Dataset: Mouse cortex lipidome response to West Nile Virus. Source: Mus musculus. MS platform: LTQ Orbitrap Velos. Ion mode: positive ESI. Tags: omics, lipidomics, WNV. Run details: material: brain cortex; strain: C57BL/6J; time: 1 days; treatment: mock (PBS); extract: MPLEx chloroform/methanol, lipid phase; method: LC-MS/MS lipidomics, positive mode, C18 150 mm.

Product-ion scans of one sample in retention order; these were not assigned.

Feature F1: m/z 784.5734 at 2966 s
769.724	12.92
766.863	26.61
724.573	20.48
704.502	13.27
697.677	13.62
686.460	11.10
648.900	10.56
647.385	5.49
625.734	11.99
546.436	15.01
518.379	12.71
510.452	19.82
460.476	3.88
226.072	4.82
186.031	49.24
185.069	21.56
184.028	100.00

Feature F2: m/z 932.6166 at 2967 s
915.269	34.38
914.273	8.60
900.812	4.69
898.873	3.56
889.607	14.58
876.595	14.98
848.984	8.94
837.774	5.29
827.565	10.99
814.722	6.62
750.047	10.02
733.680	10.70
651.712	9.29
647.498	16.88
627.595	100.00
625.624	3.02
611.435	12.16
581.316	13.70
494.210	5.63
350.207	9.81
286.880	6.30
263.243	3.44
201.995	5.16

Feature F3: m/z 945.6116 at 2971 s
927.610	8.92
914.125	3.86
860.400	2.37
858.431	54.79
857.548	8.81
847.745	3.85
804.472	4.42
803.689	3.04
778.455	7.23
761.756	2.98
760.604	100.00
759.880	60.45
758.672	6.87
757.260	4.70
661.423	3.59
651.815	2.14
641.294	2.38
637.361	3.28
633.393	4.61
628.759	3.75
625.527	2.10
585.393	2.58
578.506	2.53
561.531	2.96
560.314	3.23
511.117	3.50
380.296	2.78
345.200	2.15
339.364	2.08
225.006	2.73

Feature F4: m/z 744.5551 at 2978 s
726.300	4.03
709.544	3.56
688.597	19.81
673.506	3.81
627.280	3.08
603.736	12.60
591.389	2.72
589.526	3.19
570.286	8.25
483.127	4.50
461.258	2.37
460.370	7.82
437.317	3.89
341.282	7.54
305.319	2.43
266.147	3.80
184.083	100.00

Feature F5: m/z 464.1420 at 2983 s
361.026	100.00
360.028	11.04
359.028	8.30
343.015	52.34
335.684	5.32
326.980	8.58
225.048	7.12
218.036	6.09
207.801	5.47
198.790	5.89
151.041	8.62
149.045	30.49
106.867	6.06

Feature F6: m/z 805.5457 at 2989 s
730.983	2.10
652.505	3.83
651.528	10.14
342.000	2.35
341.008	2.54
311.233	2.55
185.077	13.31
184.073	100.00
145.101	2.15
131.086	2.18
129.070	2.18
124.999	2.31
109.101	2.11
95.085	2.82

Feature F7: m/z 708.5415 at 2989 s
186.077	10.32
185.077	24.52
184.073	100.00
125.000	3.56

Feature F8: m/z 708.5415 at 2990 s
186.023	13.31
185.002	29.03
184.015	100.00

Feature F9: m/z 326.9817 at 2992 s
326.983	100.00
311.960	0.89
98.984	0.72

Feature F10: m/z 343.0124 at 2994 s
328.020	19.67
327.034	100.00
326.032	18.09
325.349	3.58
307.157	5.14
286.224	8.51
268.286	10.68
257.266	2.53
177.186	2.20
173.064	2.06
153.197	3.59
96.012	3.25

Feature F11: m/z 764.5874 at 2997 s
747.635	2.93
746.588	78.71
720.719	4.24
708.788	2.79
705.104	4.19
693.042	2.74
690.597	3.84
667.831	5.33
666.647	43.51
624.432	6.18
623.568	100.00
579.653	52.54
578.944	11.29
513.338	3.65
482.453	3.93
420.260	9.97
401.253	3.00
367.385	4.63
352.335	5.58
339.299	5.07
315.355	8.64
291.303	2.41
266.227	8.98
184.977	8.15
184.130	32.54

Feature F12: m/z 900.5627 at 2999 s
864.683	2.69
813.446	6.19
802.675	26.03
716.594	4.63
715.571	100.00
714.531	19.82
643.434	6.84
639.640	7.46
627.577	2.62
529.268	10.88
500.386	3.25
486.167	3.47
467.155	10.14
278.988	7.26
